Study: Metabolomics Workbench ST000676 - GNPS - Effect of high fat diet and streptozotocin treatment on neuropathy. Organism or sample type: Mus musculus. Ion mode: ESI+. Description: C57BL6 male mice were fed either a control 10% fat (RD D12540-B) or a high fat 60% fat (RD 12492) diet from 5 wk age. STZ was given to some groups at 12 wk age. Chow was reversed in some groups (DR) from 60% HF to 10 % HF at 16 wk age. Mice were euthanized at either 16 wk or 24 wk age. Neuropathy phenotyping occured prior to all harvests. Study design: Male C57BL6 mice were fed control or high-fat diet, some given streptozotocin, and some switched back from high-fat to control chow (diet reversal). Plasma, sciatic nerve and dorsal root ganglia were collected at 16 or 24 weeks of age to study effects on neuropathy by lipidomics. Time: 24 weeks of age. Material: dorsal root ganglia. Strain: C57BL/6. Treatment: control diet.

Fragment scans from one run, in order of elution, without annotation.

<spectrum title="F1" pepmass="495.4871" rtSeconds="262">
<mass>208.1714 210.1856 268.3013 270.3141 301.1380 308.3349 348.3330 349.3278 413.2676 434.4681 435.4298 436.3292 437.4124 453.2125 460.4472 475.9496 477.2227 477.4769 478.4570 478.4780 493.8885 495.4862</mass>
<height>1 1 1 1 2 2 1 1 28 2 1 1 1 1 2 1 2 24 3 1 1 100</height>
</spectrum>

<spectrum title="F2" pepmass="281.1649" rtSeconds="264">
<mass>65.0407 93.0340 121.0310 122.0306 123.0349 149.0231 150.0260 151.0281 205.0874 206.0859 207.0911 281.1644</mass>
<height>1 1 3 3 3 54 80 100 3 9 17 24</height>
</spectrum>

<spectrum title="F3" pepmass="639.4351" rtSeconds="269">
<mass>301.1409 301.1992 302.1439 360.3255 361.3236 535.2805</mass>
<height>100 1 79 5 9 3</height>
</spectrum>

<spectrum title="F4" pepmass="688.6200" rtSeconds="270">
<mass>149.0177 149.0288 270.3144 279.1597 280.1546 284.3305 298.3461 350.3437 351.3420 391.2815 392.2996 393.2919 503.2988 653.5132 688.6224</mass>
<height>1 1 6 2 1 3 100 9 13 2 1 4 2 1 71</height>
</spectrum>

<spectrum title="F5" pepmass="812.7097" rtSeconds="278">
<mass>184.0721 207.9924 254.2850 298.3044 337.2748 338.3795 339.3798 340.3219 340.3935 361.1929 362.1946 363.2059 417.2558 418.2544 419.2554 473.3222 474.3231 475.3251 605.5570 627.5398 794.6772 795.5372</mass>
<height>1 2 3 3 2 3 6 20 100 6 7 4 6 13 8 20 52 33 1 10 3 3</height>
</spectrum>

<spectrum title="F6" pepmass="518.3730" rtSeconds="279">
<mass>159.0666 180.9799 249.0726 305.1284 360.3210 361.1939 381.3029 417.2541 458.2908 473.3150 518.3735</mass>
<height>2 1 3 13 6 51 4 45 1 97 100</height>
</spectrum>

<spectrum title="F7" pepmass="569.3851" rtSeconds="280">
<mass>97.0795 284.3251 291.1956 509.3293 569.3860</mass>
<height>41 4 12 10 100</height>
</spectrum>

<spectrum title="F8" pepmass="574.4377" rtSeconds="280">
<mass>101.1066 102.1284 149.0237 205.0857 278.2627 279.1593 296.1844 296.2023 296.3317 305.1266 361.1888 417.2590 473.3081 473.3282 512.1714 572.5712 574.4376</mass>
<height>1 27 16 9 1 31 2 1 3 1 1 1 2 3 1 1 100</height>
</spectrum>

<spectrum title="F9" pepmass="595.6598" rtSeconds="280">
<mass>104.1067 124.9975 184.0739 185.0749 205.1809 270.3159 284.3305 298.3077 312.3323 317.1154 577.4174 577.4456 595.6559</mass>
<height>6 1 18 5 1 32 100 4 4 3 2 14 16</height>
</spectrum>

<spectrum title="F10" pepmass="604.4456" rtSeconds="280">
<mass>86.0936 115.0870 132.1107 132.1368 149.0211 205.0789 270.3221 279.1546 312.3259 325.3576 326.2901 326.3402 326.3769 367.2455 492.2547 544.2186 587.4066 604.4367</mass>
<height>1 5 4 46 6 3 1 12 2 2 4 100 18 2 2 3 1 34</height>
</spectrum>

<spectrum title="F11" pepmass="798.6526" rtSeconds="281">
<mass>149.0226 167.0321 184.0755 261.1477 279.1444 279.1619 324.3477 326.2918 326.3395 326.3690 326.3848 361.1880 391.2873 417.2393 417.2619 417.2794 473.2964 473.3230 544.3453 780.5447 780.5840 798.6450</mass>
<height>23 8 9 4 1 4 2 4 47 12 3 6 100 2 4 1 1 15 1 12 6 99</height>
</spectrum>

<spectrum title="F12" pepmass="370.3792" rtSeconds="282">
<mass>57.0761 59.0628 88.1097 121.0982 123.1132 201.9570 227.1295 282.3138 310.3029 310.3164 312.1959 312.3255 317.3172 325.3210 326.3395 335.2716 335.3322 352.3244 352.3553 352.3921 353.3386 370.3804</mass>
<height>1 54 1 1 1 1 1 7 1 1 1 26 1 1 1 1 3 1 2 8 6 100</height>
</spectrum>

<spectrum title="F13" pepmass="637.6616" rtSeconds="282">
<mass>223.0550 271.2049 279.1156 326.3410 326.3767 335.1764 453.1281 509.1850 565.2485 619.3349 620.4925 620.5224 621.3107 637.6661</mass>
<height>1 2 2 14 2 4 2 15 15 1 2 1 100 4</height>
</spectrum>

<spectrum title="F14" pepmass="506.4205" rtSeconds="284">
<mass>88.1132 265.0625 321.0288 321.1263 377.1873 433.2499 433.2734 465.3307 471.3022 489.3122 506.4170</mass>
<height>48 7 2 9 45 31 2 2 2 100 85</height>
</spectrum>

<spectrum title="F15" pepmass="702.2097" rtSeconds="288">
<mass>73.0466 149.0444 207.0322 223.0627 266.9930 267.0045 281.0485 284.3397 297.0843 315.0993 341.0187 353.9397 355.0721 371.1016 429.0908 445.1221 503.0958 519.1395 651.1445 667.1771 685.1860 702.2118</mass>
<height>2 2 2 9 3 1 11 5 9 2 18 1 38 45 28 34 2 3 2 12 4 100</height>
</spectrum>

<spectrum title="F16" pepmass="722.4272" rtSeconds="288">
<mass>59.0612 89.0625 102.1290 133.0915 285.1689 291.2254 359.2822 391.2837 397.2890 442.3106 443.3085 607.5598 607.5911 621.3197 705.4597 705.4954 722.4320</mass>
<height>1 1 9 1 2 3 1 2 5 2 3 7 7 19 1 13 100</height>
</spectrum>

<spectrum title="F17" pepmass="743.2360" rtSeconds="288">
<mass>59.0621 219.0794 270.3146 270.3390 271.3170 287.2427 301.1340 324.3726 352.3574 352.3838 465.3437 628.5353 708.5223 725.5222 725.5488 726.3588 726.5068 726.5414 743.2341</mass>
<height>9 3 38 1 17 1 3 3 5 1 3 16 11 1 4 1 5 1 100</height>
</spectrum>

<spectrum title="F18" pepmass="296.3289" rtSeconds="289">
<mass>121.0276 149.0231 205.0858 279.1595 296.3290</mass>
<height>4 100 19 20 18</height>
</spectrum>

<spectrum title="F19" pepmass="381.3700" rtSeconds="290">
<mass>60.0813 60.0882 61.0860 88.1175 95.0868 101.1042 102.1277 103.0847 103.0944 103.1307 123.1164 143.0883 172.9447 197.1002 252.0714 252.1431 349.3282 363.3057 364.3166 381.3708</mass>
<height>2 1 4 2 2 4 100 2 3 42 2 3 5 4 6 3 7 2 7 57</height>
</spectrum>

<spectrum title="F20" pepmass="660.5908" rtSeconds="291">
<mass>184.0718 270.3148 382.4335 660.5867</mass>
<height>34 100 2 19</height>
</spectrum>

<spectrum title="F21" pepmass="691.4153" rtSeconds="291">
<mass>184.0717 301.1406 411.9561 413.2635 673.5379 691.4215</mass>
<height>12 27 1 100 1 34</height>
</spectrum>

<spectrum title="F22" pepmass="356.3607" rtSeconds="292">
<mass>55.0560 57.0699 59.0630 88.1124 97.0976 227.1234 254.2431 268.2631 270.3256 280.3031 285.3066 286.2999 286.3129 296.1989 298.3094 321.2742 322.3186 338.3542 338.3776 339.2833 339.3193 339.3465</mass>
<height>5 4 27 9 3 4 4 8 3 12 6 16 5 12 11 6 13 41 81 4 12 100</height>
</spectrum>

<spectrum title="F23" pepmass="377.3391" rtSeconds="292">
<mass>98.9756 149.0288 167.0396 214.9491 217.0497 235.0652 256.9645 261.0431 294.2273 304.8950 316.9388 317.0220 342.3019 342.3351 360.3064 360.3415 377.3402</mass>
<height>1 3 1 1 5 2 15 4 1 1 1 1 2 2 1 4 100</height>
</spectrum>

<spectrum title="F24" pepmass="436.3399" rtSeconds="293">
<mass>71.0916 85.1037 111.0968 127.1457 149.0226 167.0335 261.0431 261.1485 275.1606 275.1788 279.1529 293.1762 348.3193 353.1877 365.3519 376.2802 377.1348 377.3427 391.2867 419.3130 419.3975 436.3362</mass>
<height>3 4 3 11 73 7 5 6 14 4 9 9 3 5 3 4 17 3 42 100 10 96</height>
</spectrum>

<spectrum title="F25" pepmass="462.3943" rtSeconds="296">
<mass>69.0735 119.0889 171.1309 227.2102 254.2833 257.1754 271.3268 277.1179 277.1361 296.2872 341.0065 341.0305 409.3774 427.4001 429.0877 444.3801 444.4323 445.1319 445.3016 445.3701 445.4038 462.3972</mass>
<height>2 1 2 2 24 3 2 2 2 11 3 6 1 3 5 63 2 3 5 1 12 100</height>
</spectrum>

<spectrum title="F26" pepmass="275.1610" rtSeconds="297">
<mass>88.1125 113.9483 154.9754 192.0702 215.0036 215.0946 256.9637 257.1254 257.2726 275.1650</mass>
<height>19 32 100 14 29 29 16 32 81 50</height>
</spectrum>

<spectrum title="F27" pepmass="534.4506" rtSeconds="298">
<mass>133.0831 219.1731 256.2541 256.2859 319.1542 376.2178 439.1237 489.3367 489.3462 493.2530 517.3372 534.4558</mass>
<height>2 2 1 9 8 2 15 5 2 7 2 100</height>
</spectrum>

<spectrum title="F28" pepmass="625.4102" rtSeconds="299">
<mass>105.0712 139.1211 235.0980 300.3280 326.2917 326.3457 538.4606 607.3945 625.4048</mass>
<height>10 4 2 18 1 16 7 1 100</height>
</spectrum>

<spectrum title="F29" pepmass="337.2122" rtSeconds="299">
<mass>55.0623 57.0729 59.0627 71.0902 81.0716 83.0883 85.1013 95.0862 97.1015 99.1152 111.1101 123.1167 137.1320 216.9431 236.1421 249.2577 267.2713 279.0916 279.1083 319.3349 337.2119</mass>
<height>1 4 100 2 2 2 2 5 2 2 2 2 2 1 2 1 4 5 3 9 67</height>
</spectrum>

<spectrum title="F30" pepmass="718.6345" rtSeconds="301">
<mass>124.9983 184.0719 185.0759 300.3274 603.5381 700.5385 716.2552</mass>
<height>3 100 13 59 15 6 3</height>
</spectrum>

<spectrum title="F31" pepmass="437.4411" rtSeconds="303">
<mass>88.1102 88.1189 127.1497 147.9768 149.0231 150.0279 159.1096 217.0524 261.0414 270.3154 321.0684 350.3325 377.1310 377.1689 377.2918 379.2230 379.3700 392.2768 392.2879 395.3169 419.3598 420.3157</mass>
<height>15 7 6 7 19 7 4 17 28 5 4 5 100 4 12 4 14 11 18 6 11 22</height>
</spectrum>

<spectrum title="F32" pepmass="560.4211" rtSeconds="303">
<mass>74.0989 88.1130 282.3179 514.4424 525.4250 560.4206</mass>
<height>11 9 3 4 20 100</height>
</spectrum>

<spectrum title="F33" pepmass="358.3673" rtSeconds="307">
<mass>57.0737 58.0690 165.0675 254.2856 256.3003 256.9642 272.2962 338.3751 339.3822 340.3756 341.0955 341.3616</mass>
<height>1 2 1 11 18 2 16 2 2 100 16 8</height>
</spectrum>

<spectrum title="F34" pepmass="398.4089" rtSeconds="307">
<mass>57.0721 59.0635 83.0859 93.0713 121.1041 123.1208 151.1488 212.2333 282.3229 338.3295 338.3531 340.3605 342.3285 342.3839 363.3762 366.3822 380.3752 380.3915 380.4190 380.4288 381.3747 398.4119</mass>
<height>1 34 1 1 1 1 1 2 3 4 3 9 1 2 1 3 3 9 1 3 14 100</height>
</spectrum>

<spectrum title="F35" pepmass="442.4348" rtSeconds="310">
<mass>59.0625 88.1116 130.0860 144.1030 282.3114 296.3042 314.3055 327.2810 382.2363 384.3779 389.2678 407.3854 425.3093 425.3282 425.3908</mass>
<height>100 23 7 4 5 6 6 6 13 70 19 52 20 13 40</height>
</spectrum>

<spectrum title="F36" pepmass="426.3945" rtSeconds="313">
<mass>59.0627 88.1153 268.2998 280.3008 282.3080 284.2954 296.3244 338.3365 338.3725 338.3867 367.3614 368.3885 370.3867 385.3233 391.3830 408.3865 408.4306 408.4581 409.3532 409.4016 426.3933</mass>
<height>46 2 2 1 1 19 3 1 4 1 2 100 2 1 2 11 2 5 2 11 38</height>
</spectrum>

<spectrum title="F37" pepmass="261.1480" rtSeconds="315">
<mass>98.9770 98.9879 99.9818 140.0010 141.0056 158.9919 159.0034 159.0356 160.0040 160.0169 160.0392 201.0247 201.0491 261.1454</mass>
<height>100 24 25 29 17 25 19 19 28 6 19 10 7 40</height>
</spectrum>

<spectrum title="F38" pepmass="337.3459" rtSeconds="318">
<mass>59.0628 81.0705 95.0854 201.0483 254.1592 277.0978 279.0860 319.3374 337.3468</mass>
<height>100 2 2 1 4 1 5 3 51</height>
</spectrum>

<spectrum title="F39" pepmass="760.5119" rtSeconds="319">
<mass>184.0730 575.5048 702.5646 758.0739 760.5201</mass>
<height>7 100 4 1 67</height>
</spectrum>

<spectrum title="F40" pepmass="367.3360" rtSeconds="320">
<mass>81.0723 88.1119 89.1152 109.1004 123.1187 135.1153 147.1154 149.1346 151.1461 159.1137 161.1307 173.1325 175.1447 203.1723 229.2083 243.2076 257.2285 271.2388 322.3099 332.3342 350.3486 367.3355</mass>
<height>2 40 11 2 2 3 3 3 2 2 4 1 3 2 2 1 2 2 3 4 6 100</height>
</spectrum>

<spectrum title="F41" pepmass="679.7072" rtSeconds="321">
<mass>184.0713 312.3616 340.3573 368.3858 679.7092</mass>
<height>5 2 100 1 29</height>
</spectrum>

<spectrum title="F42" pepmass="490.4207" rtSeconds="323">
<mass>100.1133 165.0908 177.1079 179.1036 204.9840 205.1265 305.1273 312.3660 361.1892 417.2575 429.3877 455.3243 455.3424 455.3801 473.3150 473.3624 490.4218</mass>
<height>13 47 1 3 3 2 7 2 28 15 11 2 2 3 53 1 100</height>
</spectrum>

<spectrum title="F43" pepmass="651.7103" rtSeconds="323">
<mass>312.3629 313.3729 651.7155</mass>
<height>100 3 11</height>
</spectrum>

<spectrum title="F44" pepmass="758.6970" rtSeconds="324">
<mass>184.0731 282.3213 312.3627 368.3889 573.4844 617.4915 617.5194 758.7015</mass>
<height>6 1 100 5 3 2 1 36</height>
</spectrum>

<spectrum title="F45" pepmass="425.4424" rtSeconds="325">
<mass>57.0718 59.0626 81.0720 85.1025 88.1133 123.0844 312.3581 312.3723 322.3050 323.3003 323.3196 323.3418 338.3429 366.3756 380.3901 407.3957 408.3478</mass>
<height>5 22 2 2 3 2 41 7 39 31 28 18 22 100 19 20 16</height>
</spectrum>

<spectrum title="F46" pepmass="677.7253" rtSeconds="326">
<mass>125.0001 184.0725 312.3271 312.3615 326.3729 340.3703 356.3595 473.2963 579.5242 677.7281</mass>
<height>3 65 3 100 3 3 2 3 2 12</height>
</spectrum>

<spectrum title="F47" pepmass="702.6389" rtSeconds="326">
<mass>184.0724 185.0746 312.3623 702.6352</mass>
<height>7 1 100 25</height>
</spectrum>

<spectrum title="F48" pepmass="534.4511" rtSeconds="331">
<mass>59.0620 88.1136 229.1418 253.2713 312.3652 354.3643 363.1701 376.3453 397.0357 406.4027 419.2341 419.2500 427.0820 439.1220 439.1501 476.4338 476.4631 476.4939 517.2167 517.3237 517.3548 517.4415</mass>
<height>6 100 14 12 23 4 44 18 9 11 11 11 8 16 12 16 12 12 17 28 25 17</height>
</spectrum>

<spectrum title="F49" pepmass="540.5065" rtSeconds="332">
<mass>59.0625 88.1120 89.1187 119.0835 189.0855 209.1165 253.1107 262.1565 312.3574 326.3723 372.9754 424.4085 482.4495 522.4703 523.3265 523.3546 523.4154 523.4310 523.4902 523.5177 540.5139</mass>
<height>13 11 1 2 3 3 1 3 6 3 1 5 18 1 6 4 19 4 1 3 100</height>
</spectrum>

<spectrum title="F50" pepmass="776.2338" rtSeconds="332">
<mass>207.0329 223.0625 266.9976 281.0500 297.0798 324.9848 341.0211 355.0688 371.1020 384.3969 385.3915 429.0886 445.1198 503.1075 519.1340 591.5093 591.5407 593.4490 717.4507 717.4882 741.1953 776.2295</mass>
<height>3 4 6 15 3 2 8 33 32 2 2 22 17 16 10 4 4 13 9 3 9 100</height>
</spectrum>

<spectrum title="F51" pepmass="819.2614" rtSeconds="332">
<mass>59.0651 337.2966 339.3125 368.3626 385.2802 429.2184 429.2319 429.2564 633.6018 634.5792 634.6066 731.5403 741.5880 757.4988 757.5277 759.4169 760.6309 761.6140 819.2534</mass>
<height>7 13 17 9 9 5 36 14 6 17 29 25 12 19 25 25 25 19 100</height>
</spectrum>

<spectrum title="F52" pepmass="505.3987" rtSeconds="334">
<mass>59.0628 149.0182 361.1580 505.3956</mass>
<height>12 1 3 100</height>
</spectrum>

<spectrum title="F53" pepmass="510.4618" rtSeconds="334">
<mass>59.0632 88.1137 104.1121 123.1150 124.9968 167.1017 177.1642 184.0701 312.3509 326.3909 354.3704 356.3779 356.3952 452.4374 452.4464 469.3262 475.4329 492.3345 492.5569 493.3858 493.4020 510.4575</mass>
<height>19 2 6 3 2 3 2 20 4 3 3 2 3 2 5 27 18 3 3 2 5 100</height>
</spectrum>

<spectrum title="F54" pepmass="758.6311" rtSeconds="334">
<mass>184.0725 282.3186 312.3589 326.3399 326.3722 340.3004 368.3523 368.4006 368.4262 391.2843 404.3972 575.4573 575.4810 595.4911 617.4517 617.4938 682.5530 699.4601 700.4973 715.4380 715.4566 756.2170</mass>
<height>31 12 39 13 3 2 100 3 17 4 7 2 2 2 18 7 4 43 4 8 3 3</height>
</spectrum>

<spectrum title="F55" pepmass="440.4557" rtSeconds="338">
<mass>59.0645 125.0944 180.9850 198.9841 282.3086 284.2957 296.3322 298.3004 353.2245 354.3775 382.4025 382.4435 384.3532 422.3894 422.4176 422.4392 423.2323 423.3799 423.4055 423.4195 423.4501 440.4606</mass>
<height>11 10 3 4 3 17 9 3 3 13 36 2 8 9 8 12 7 2 4 11 6 100</height>
</spectrum>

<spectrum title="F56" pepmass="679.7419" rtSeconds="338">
<mass>184.0705 185.0708 312.3636 313.3780 326.3446 326.3745 340.3537 353.3704 354.3714 368.3569 368.3848 662.4583 663.4486 663.4832 679.7382</mass>
<height>8 1 21 1 23 32 9 3 100 5 3 1 2 1 53</height>
</spectrum>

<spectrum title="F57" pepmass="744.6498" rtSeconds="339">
<mass>149.0239 167.0311 298.3470 308.2935 311.2615 326.3764 339.2917 352.3882 353.4025 354.3716 354.4312 391.2793 559.5071 601.4946 601.5272 603.5233 603.5460 629.5579 685.4835 742.1849 744.6605</mass>
<height>3 1 2 2 3 3 2 2 2 100 2 6 2 2 2 1 1 1 2 1 14</height>
</spectrum>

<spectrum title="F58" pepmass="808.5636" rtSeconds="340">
<mass>184.0724 207.9960 222.0896 264.2689 341.1272 530.5247 532.5422 537.3442 548.5385 550.3466 566.5471 606.4174 621.4312 623.5026 648.4208 649.4347 650.4366 666.4266 710.5894 728.5997 790.5617 808.5685</mass>
<height>14 1 1 6 1 3 1 3 8 2 2 1 2 3 1 2 8 2 41 11 1 100</height>
</spectrum>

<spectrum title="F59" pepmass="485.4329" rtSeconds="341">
<mass>59.0621 88.1110 118.1204 132.1358 256.2563 256.2743 312.3578 313.3688 427.4468 450.4064 450.4334 467.4715 468.3515 468.3966 468.4317 485.4319</mass>
<height>18 1 2 14 1 1 3 2 2 1 2 2 1 2 1 100</height>
</spectrum>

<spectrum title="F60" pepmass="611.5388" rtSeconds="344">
<mass>59.0614 83.0894 102.1330 185.1453 284.3299 293.0844 299.3503 387.1131 413.2713 443.1768 499.2357 555.2714 555.3021 555.3259 555.3538 593.5526 611.5400</mass>
<height>3 2 1 1 1 1 4 9 1 16 56 2 25 3 2 2 100</height>
</spectrum>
